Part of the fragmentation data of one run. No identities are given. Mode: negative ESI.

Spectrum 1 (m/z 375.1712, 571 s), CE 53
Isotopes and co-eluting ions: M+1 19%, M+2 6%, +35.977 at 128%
(64.900,167)
(74.025,890)
(75.100,155)
(91.990,447)
(129.105,294)
(200.142,298)
(252.998,195)
(269.194,189)
(375.172,1000)

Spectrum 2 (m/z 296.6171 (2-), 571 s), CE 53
(53.426,102)
(59.221,116)
(79.958,886)
(83.509,125)
(87.878,150)
(96.961,1000)
(109.972,151)
(132.864,133)
(138.555,130)
(203.598,140)
(453.510,173)
(496.276,214)

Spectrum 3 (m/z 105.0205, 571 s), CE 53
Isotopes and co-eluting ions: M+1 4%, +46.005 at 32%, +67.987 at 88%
(59.014,410)
(66.071,270)
(72.993,307)
(105.021,1000)

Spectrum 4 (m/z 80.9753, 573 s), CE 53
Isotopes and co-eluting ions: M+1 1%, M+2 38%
(53.446,1000)

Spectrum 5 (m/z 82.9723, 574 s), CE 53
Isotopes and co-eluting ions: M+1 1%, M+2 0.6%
(57.166,119)
(57.417,95)
(66.959,1000)
(70.804,106)

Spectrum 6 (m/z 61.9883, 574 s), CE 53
(61.988,1000)

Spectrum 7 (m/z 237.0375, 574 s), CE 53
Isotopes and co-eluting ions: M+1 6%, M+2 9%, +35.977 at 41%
(58.996,1000)
(60.088,212)
(76.953,315)
(92.985,261)
(112.989,310)
(116.019,399)
(143.048,809)
(237.038,411)

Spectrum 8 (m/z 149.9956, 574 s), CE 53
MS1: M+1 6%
(50.635,409)
(55.491,434)
(59.351,379)
(66.389,422)
(86.710,435)
(91.991,1000)
(99.026,461)
(122.295,530)

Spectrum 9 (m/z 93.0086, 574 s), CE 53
(51.912,334)
(58.943,341)
(65.015,662)
(91.105,378)
(93.011,1000)

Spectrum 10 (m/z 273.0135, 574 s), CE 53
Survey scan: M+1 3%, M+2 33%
(76.953,382)
(91.989,524)
(91.994,504)
(123.129,390)
(166.854,626)
(180.881,484)
(207.123,500)
(237.038,1000)

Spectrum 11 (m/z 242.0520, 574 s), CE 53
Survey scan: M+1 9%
(61.988,1000)
(91.993,44)

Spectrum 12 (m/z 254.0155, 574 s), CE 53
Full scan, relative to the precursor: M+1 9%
(61.988,1000)
(91.993,36)
(110.057,34)

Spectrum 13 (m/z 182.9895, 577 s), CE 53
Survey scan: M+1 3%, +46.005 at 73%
(68.996,1000)
(112.987,261)

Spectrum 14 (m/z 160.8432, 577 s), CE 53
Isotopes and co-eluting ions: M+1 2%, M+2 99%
(51.484,13)
(91.992,20)
(105.733,17)
(124.876,16)
(129.682,17)
(155.697,16)
(160.843,1000)

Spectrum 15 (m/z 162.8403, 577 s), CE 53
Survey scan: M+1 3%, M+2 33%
(53.239,15)
(63.247,18)
(71.152,15)
(71.427,16)
(75.261,17)
(86.700,18)
(87.854,16)
(91.867,18)
(91.989,59)
(96.749,17)
(162.840,1000)

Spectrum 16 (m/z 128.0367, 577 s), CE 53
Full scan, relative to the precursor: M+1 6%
(91.990,239)
(91.995,210)
(128.037,1000)

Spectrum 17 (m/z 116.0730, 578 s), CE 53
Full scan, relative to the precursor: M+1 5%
(62.965,105)
(91.992,161)
(97.923,134)
(116.073,1000)

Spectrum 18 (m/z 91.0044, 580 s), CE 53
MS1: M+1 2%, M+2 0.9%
(53.851,912)
(60.191,941)
(61.869,883)
(62.881,996)
(62.885,1000)

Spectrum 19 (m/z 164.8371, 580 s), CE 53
(85.105,59)
(91.989,98)
(91.994,66)
(110.865,67)
(164.837,1000)

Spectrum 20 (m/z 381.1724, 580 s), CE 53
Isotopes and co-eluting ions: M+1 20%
(74.025,752)
(87.057,1000)
(88.041,388)
(91.990,406)
(101.073,281)
(164.972,314)
(186.125,619)
(200.141,328)
(343.201,976)

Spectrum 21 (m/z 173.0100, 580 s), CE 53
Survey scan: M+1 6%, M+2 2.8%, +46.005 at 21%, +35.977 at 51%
(71.101,481)
(91.991,1000)
(112.990,562)
(154.949,912)

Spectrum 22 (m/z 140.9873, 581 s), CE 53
(53.136,238)
(53.746,213)
(55.113,281)
(57.374,245)
(67.222,298)
(72.595,254)
(83.905,256)
(91.991,1000)
(128.721,268)
(134.621,291)

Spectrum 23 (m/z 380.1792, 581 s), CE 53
(53.001,256)
(91.991,1000)
(115.089,304)
(195.069,355)
(263.005,290)
(344.201,557)

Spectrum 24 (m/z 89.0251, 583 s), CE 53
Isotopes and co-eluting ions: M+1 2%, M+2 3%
(54.677,14)
(55.689,14)
(61.825,16)
(69.374,15)
(71.014,33)
(89.025,1000)

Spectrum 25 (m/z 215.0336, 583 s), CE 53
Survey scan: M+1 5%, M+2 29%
(75.998,697)
(91.993,1000)
(197.013,912)
(201.824,756)

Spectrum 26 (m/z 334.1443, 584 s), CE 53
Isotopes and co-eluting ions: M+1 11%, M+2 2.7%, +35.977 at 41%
(53.077,451)
(74.025,687)
(80.962,438)
(91.988,788)
(91.994,1000)
(334.143,689)

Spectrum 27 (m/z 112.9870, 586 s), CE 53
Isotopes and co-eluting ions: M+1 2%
(68.996,1000)

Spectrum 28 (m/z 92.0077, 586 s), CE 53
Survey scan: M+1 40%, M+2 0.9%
(52.467,759)
(63.722,822)
(69.064,1000)

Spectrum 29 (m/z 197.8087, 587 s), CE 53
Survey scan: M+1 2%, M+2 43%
(70.102,170)
(79.934,165)
(91.991,327)
(96.958,179)
(160.844,475)
(162.841,1000)
(167.879,190)
(197.809,337)

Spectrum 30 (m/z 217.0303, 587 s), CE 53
(73.041,173)
(76.903,104)
(91.990,128)
(130.089,1000)
(143.121,286)
(187.110,648)
(195.007,87)
(196.917,99)

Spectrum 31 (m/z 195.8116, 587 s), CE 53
(84.227,141)
(85.222,135)
(85.743,147)
(91.992,691)
(136.156,166)
(160.843,1000)

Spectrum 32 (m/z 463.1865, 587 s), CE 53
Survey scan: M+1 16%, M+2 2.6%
(74.025,419)
(89.996,324)
(91.992,821)
(96.010,609)
(98.026,335)
(155.104,325)
(194.046,376)
(301.068,352)
(351.975,344)
(394.125,354)
(463.187,1000)

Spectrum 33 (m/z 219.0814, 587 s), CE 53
(68.996,1000)
(81.965,101)
(91.991,266)
(112.987,222)
(120.020,114)
(132.015,122)
(154.949,221)
(209.935,113)
(211.041,143)

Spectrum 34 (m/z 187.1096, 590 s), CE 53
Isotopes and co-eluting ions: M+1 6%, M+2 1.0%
(88.041,834)
(114.100,147)
(143.121,252)
(187.110,1000)

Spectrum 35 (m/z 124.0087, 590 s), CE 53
(79.958,422)
(80.966,1000)
(91.992,57)
(124.009,116)

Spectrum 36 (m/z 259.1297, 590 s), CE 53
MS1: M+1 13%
(56.005,250)
(91.989,401)
(96.961,497)
(102.057,355)
(106.087,280)
(129.105,391)
(130.089,741)
(130.964,328)
(171.151,607)
(259.130,1000)

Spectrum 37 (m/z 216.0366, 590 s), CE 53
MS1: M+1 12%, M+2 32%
(79.958,902)
(80.966,393)
(91.989,1000)
(105.917,261)
(208.161,265)

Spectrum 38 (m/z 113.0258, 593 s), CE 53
(68.996,1000)

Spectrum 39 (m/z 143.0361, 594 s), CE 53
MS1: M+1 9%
(65.034,372)
(66.062,385)
(91.988,1000)
(91.994,763)

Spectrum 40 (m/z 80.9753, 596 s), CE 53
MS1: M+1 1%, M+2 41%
(68.960,841)
(72.532,1000)

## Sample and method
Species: Mus musculus
Acquired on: Thermo Q Exactive Orbitrap
Time: 4 h after injection
Treatment: intracerebroventricular leptin
Material: duodenum intestinal content
Dose: 3 µg per mouse
This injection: chromatography: HILIC; Merck SeQuant ZIC-HILIC (150 x 2.1 mm, 5 µm); sample source: Intestinal content
Study: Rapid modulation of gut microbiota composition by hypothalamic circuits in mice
